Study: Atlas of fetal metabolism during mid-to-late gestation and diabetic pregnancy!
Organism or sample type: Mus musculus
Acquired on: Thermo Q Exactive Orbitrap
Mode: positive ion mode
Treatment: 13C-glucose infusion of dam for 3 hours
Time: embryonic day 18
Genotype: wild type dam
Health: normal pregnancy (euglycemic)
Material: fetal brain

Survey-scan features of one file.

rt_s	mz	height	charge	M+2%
118	196.0965	2.0e5	-	-
118	143.1064	1.3e5	-	-
118	217.1592	1.2e5	-	-
118	221.1696	1.1e5	-	-
118	185.1169	1.1e5	-	-
118	199.1483	9.2e4	-	-
118	111.1169	9.1e4	-	-
118	139.1115	8.3e4	-	-
121	142.1225	2.0e5	-	-
121	217.1543	1.2e5	-	-
121	134.1174	1.1e5	-	-
121	229.1542	1.1e5	-	-
121	198.1851	9.8e4	-	-
121	585.5313	8.8e4	-	-
121	223.1539	5.5e4	-	-
124	194.1172	1.5e5	-	-
124	137.0807	1.4e5	-	-
124	383.3260	1.3e5	-	-
124	260.1852	1.0e5	-	-
124	159.1127	7.0e4	-	-
124	257.1490	6.1e4	-	-
124	181.0619	4.5e4	-	-
127	152.0471	1.1e5	-	-
127	212.1768	1.1e5	-	-
127	128.1069	5.7e4	-	-
127	144.1018	5.1e4	-	-
127	376.3413	3.2e4	-	-
131	193.0946	1.3e5	-	-
131	197.0932	1.3e5	-	-
131	151.0963	1.2e5	-	-
131	130.0862	9.7e4	-	-
131	168.1228	8.5e4	-	-
131	212.1046	6.6e4	-	-
131	251.1024	5.6e4	-	-
131	158.0811	5.2e4	-	-
131	201.1921	3.9e4	-	-
131	224.1853	2.8e4	-	-
134	173.1284	1.3e5	-	-
134	180.0652	1.0e5	-	-
134	156.1018	7.1e4	-	-
134	235.0801	6.2e4	-	-
134	174.0220	5.4e4	-	-
134	256.0586	4.2e4	-	-
134	169.0970	3.1e4	-	-
134	141.0909	2.5e4	-	-
137	275.1053	4.7e4	-	-
137	420.3180	4.6e4	-	-
137	179.0635	3.4e4	-	-
137	731.6042	2.7e4	-	-
137	171.1376	2.4e4	-	-
140	250.0506	2.0e5	-	-
140	132.1019	7.1e4	-	-
140	100.0761	6.9e4	-	-
140	134.0811	5.0e4	-	-
140	579.3678	4.0e4	-	-
140	189.1134	3.3e4	-	-
140	230.1020	2.6e4	-	-
140	518.3390	2.2e4	-	-
143	212.1303	1.1e5	-	-
143	212.0118	9.7e4	-	-
143	213.0940	6.2e4	-	-
143	509.1837	5.9e4	-	-
143	155.0813	3.6e4	-	-
143	207.1238	3.4e4	-	-
143	274.1757	3.0e4	-	-
143	259.1648	2.8e4	-	-
143	332.3307	2.8e4	-	-
143	141.1133	2.5e4	-	-
143	83.0609	2.0e4	-	-
147	190.0497	7.3e4	-	-
147	243.0971	6.1e4	-	-
147	445.1642	5.4e4	-	-
147	476.1667	5.2e4	-	-
147	212.1253	4.3e4	-	-
147	257.1686	2.5e4	-	-
147	212.0516	2.3e4	-	-
147	90.0553	1.9e4	-	-
150	123.0404	1.1e5	-	-
150	192.2324	9.8e4	-	-
150	127.0503	8.5e4	-	-
150	150.0582	8.2e4	-	-
150	214.2526	2.6e4	-	-
153	160.0966	1.2e5	-	-
153	154.0497	6.6e4	-	-
153	270.3151	5.1e4	-	-
153	404.3263	4.8e4	-	-
153	124.0525	4.8e4	-	-
153	142.0862	4.2e4	-	-
153	102.0553	4.0e4	-	-
153	304.2994	3.7e4	-	-
153	175.0477	3.1e4	-	-
153	154.0974	2.9e4	-	-
153	136.0392	2.3e4	-	-
156	123.0701	7.8e4	-	-
156	123.0909	7.3e4	-	-
156	161.0920	5.7e4	-	-
156	123.0517	2.5e4	-	-
156	177.0658	2.1e4	-	-
156	203.1833	2.0e4	-	-
156	123.0364	1.9e4	-	-
